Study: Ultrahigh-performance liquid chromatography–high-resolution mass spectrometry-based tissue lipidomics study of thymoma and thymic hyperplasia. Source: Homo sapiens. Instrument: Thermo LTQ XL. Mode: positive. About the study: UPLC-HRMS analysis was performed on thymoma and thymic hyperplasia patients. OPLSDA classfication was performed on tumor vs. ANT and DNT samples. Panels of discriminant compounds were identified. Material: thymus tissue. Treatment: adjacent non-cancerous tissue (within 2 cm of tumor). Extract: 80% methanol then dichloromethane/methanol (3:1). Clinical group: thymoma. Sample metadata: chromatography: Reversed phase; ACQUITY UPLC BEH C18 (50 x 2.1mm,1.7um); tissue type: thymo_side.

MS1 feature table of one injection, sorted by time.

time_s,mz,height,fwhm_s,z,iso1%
663,232.049,3.4e3,175,-,-
664,259.967,5.5e3,7,-,-
664,284.332,3.7e3,50,-,-
665,788.676,4.5e3,23,-,-
665,344.228,3.3e3,30,-,-
665,744.564,3.2e3,7,-,-
666,161.107,3.5e3,24,-,-
667,429.415,1.3e4,10,-,-
667,385.361,4.1e3,39,-,-
667,384.385,3.7e3,25,-,-
667,730.576,3.5e3,6,-,-
667,384.315,3.3e3,9,-,-
668,429.367,4.8e3,11,-,-
668,638.560,4.6e3,18,-,-
669,198.149,9.6e3,35,-,-
669,384.319,4.2e3,20,-,-
669,160.181,3.8e3,43,-,-
670,429.380,5.0e3,15,-,-
672,384.368,5.3e3,23,-,-
672,863.852,4.6e3,17,-,-
672,429.431,4.3e3,32,-,-
673,778.574,2.3e4,15,1,38
675,139.123,4.0e3,21,-,-
675,644.596,4.0e3,15,-,-
676,663.451,3.2e3,36,-,-
677,384.366,6.3e3,33,-,-
677,770.616,5.0e3,8,-,-
678,384.335,1.4e4,26,1,38
678,312.017,3.3e3,82,-,-
679,338.333,6.6e3,27,-,-
679,152.070,5.7e3,22,-,-
679,482.519,5.2e3,15,-,-
680,429.416,1.4e4,14,1,18
680,429.396,1.1e4,9,1,22
680,385.361,4.2e3,22,-,-
681,133.105,4.0e3,79,-,-
682,816.636,7.6e3,34,-,-
682,966.332,3.2e3,14,-,-
683,429.367,4.2e3,6,-,-
683,339.335,4.1e3,14,-,-
683,779.587,4.0e3,4,-,-
683,286.238,3.2e3,67,-,-
684,200.021,6.7e3,15,-,-
684,429.480,4.0e3,17,-,-
684,431.383,3.9e3,23,-,-
684,429.436,3.5e3,10,-,-
685,754.574,4.2e4,17,1,45
685,788.581,3.8e3,9,-,-
685,274.018,3.2e3,13,-,-
686,788.645,3.7e3,13,-,-
687,172.133,6.4e3,10,-,-
689,720.553,4.5e3,15,-,-
690,813.685,3.6e3,16,-,-
692,146.081,4.2e3,13,-,-
693,198.144,6.8e3,4,-,-
694,189.102,3.7e4,62,-,-
694,460.270,4.4e3,21,-,-
695,384.339,1.3e4,14,-,-
695,610.623,7.3e3,15,1,35
695,716.558,6.7e3,13,-,-
695,200.022,6.3e3,7,-,-
695,385.360,5.7e3,10,-,-
695,791.635,4.4e3,19,-,-
695,273.494,4.4e3,85,-,-
695,187.047,4.1e3,54,-,-
695,429.466,3.3e3,8,-,-
696,565.565,7.2e3,17,1,43
697,773.587,3.4e3,39,-,-
697,384.376,3.2e3,10,-,-
698,339.337,4.2e3,10,-,-
699,198.150,9.0e3,7,-,-
699,429.459,3.8e3,5,-,-
700,384.325,5.1e3,34,-,-
700,429.432,4.3e3,12,-,-
701,429.392,9.1e3,18,-,-
702,772.584,7.1e3,16,-,-
703,768.550,5.6e3,19,1,56
703,138.091,4.5e3,9,-,-
704,238.144,3.8e4,277,-,-
704,283.283,3.7e3,29,-,-
706,198.143,8.7e3,5,-,-
706,429.447,4.8e3,14,-,-
707,384.336,1.3e4,31,1,38
707,429.418,9.8e3,65,-,-
707,200.024,4.0e3,9,-,-
708,102.126,8.0e3,6,-,-
708,429.367,3.5e3,16,-,-
712,200.019,5.8e3,4,-,-
712,166.086,4.9e3,10,-,-
712,151.096,4.8e3,23,-,-
713,100.112,6.4e3,38,-,-
715,384.336,1.3e4,22,-,-
715,102.126,7.4e3,9,-,-
716,338.334,6.7e3,24,-,-
716,455.421,3.6e3,7,-,-
717,198.148,6.9e3,4,-,-
717,429.434,4.8e3,18,-,-
717,160.181,4.4e3,29,-,-
718,429.397,1.5e4,11,-,-
718,824.651,6.0e3,22,1,53
